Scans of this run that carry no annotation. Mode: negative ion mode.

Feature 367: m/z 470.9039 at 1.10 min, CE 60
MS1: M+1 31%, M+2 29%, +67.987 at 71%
56.9397/7.8
102.9874/100.0
118.9649/43.0
130.9823/14.3
160.1130/10.3
204.1703/9.1

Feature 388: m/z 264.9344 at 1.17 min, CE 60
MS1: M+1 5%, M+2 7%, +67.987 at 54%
53.0615/12.6
61.9869/100.0
100.8552/20.7
101.1325/17.0
242.3006/18.9

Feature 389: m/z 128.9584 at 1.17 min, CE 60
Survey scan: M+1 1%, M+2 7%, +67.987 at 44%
61.9869/100.0

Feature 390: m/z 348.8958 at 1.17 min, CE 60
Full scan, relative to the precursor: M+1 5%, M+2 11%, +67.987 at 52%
61.9869/100.0
72.2922/11.4
92.3431/24.0
96.3521/14.5
96.8287/14.0
100.4741/13.7
107.7058/13.0
227.7348/14.1

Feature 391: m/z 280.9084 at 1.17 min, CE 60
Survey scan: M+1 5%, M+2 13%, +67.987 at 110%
50.3228/6.4
53.0862/7.2
61.9869/100.0
85.0545/7.9
92.3413/14.9

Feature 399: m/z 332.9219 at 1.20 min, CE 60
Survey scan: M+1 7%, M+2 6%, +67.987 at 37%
61.9869/100.0
78.9577/31.6
102.0406/29.8
224.0066/26.1
230.9352/26.5
268.0905/28.8
323.2228/29.1

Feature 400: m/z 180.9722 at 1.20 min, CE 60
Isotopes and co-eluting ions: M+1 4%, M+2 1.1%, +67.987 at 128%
50.7541/40.0
62.8706/48.7
92.3424/97.6
92.9187/100.0
96.9588/57.6
107.3679/64.0
108.7945/48.7
152.9997/53.0
168.6181/48.3

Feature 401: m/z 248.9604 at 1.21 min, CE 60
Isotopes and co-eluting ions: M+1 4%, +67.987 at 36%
53.4080/56.2
61.3351/53.2
63.2453/51.5
70.5312/55.7
89.3707/62.2
92.3401/100.0
92.3449/67.7
122.1601/59.5
130.2676/55.4
203.8696/66.6

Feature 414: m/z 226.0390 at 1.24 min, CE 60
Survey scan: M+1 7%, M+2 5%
79.9558/13.1
80.9638/100.0

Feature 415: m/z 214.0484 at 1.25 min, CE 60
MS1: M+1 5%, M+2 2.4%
78.9576/100.0
144.0081/10.4

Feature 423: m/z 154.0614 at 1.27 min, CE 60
75.9426/4.8
78.9576/38.8
79.9559/100.0
93.0444/9.6
96.9587/50.5
126.9021/7.8
134.0246/6.1

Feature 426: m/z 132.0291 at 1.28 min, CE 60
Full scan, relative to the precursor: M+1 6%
51.8691/9.6
54.0083/11.5
56.5943/12.6
59.6179/12.6
63.1480/13.4
66.1519/13.0
71.0124/85.7
71.5695/11.2
74.1143/12.9
88.0392/100.0

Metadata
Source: Rattus norvegicus
Acquired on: Thermo Q Exactive Orbitrap
Preparation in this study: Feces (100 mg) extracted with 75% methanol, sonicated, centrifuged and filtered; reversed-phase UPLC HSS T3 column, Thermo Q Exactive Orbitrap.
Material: feces
Treatment: normal saline (CCl4 model control)
Health: CCl4-induced liver fibrosis
Time: 2 weeks
This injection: concentration: 0.90%
Study: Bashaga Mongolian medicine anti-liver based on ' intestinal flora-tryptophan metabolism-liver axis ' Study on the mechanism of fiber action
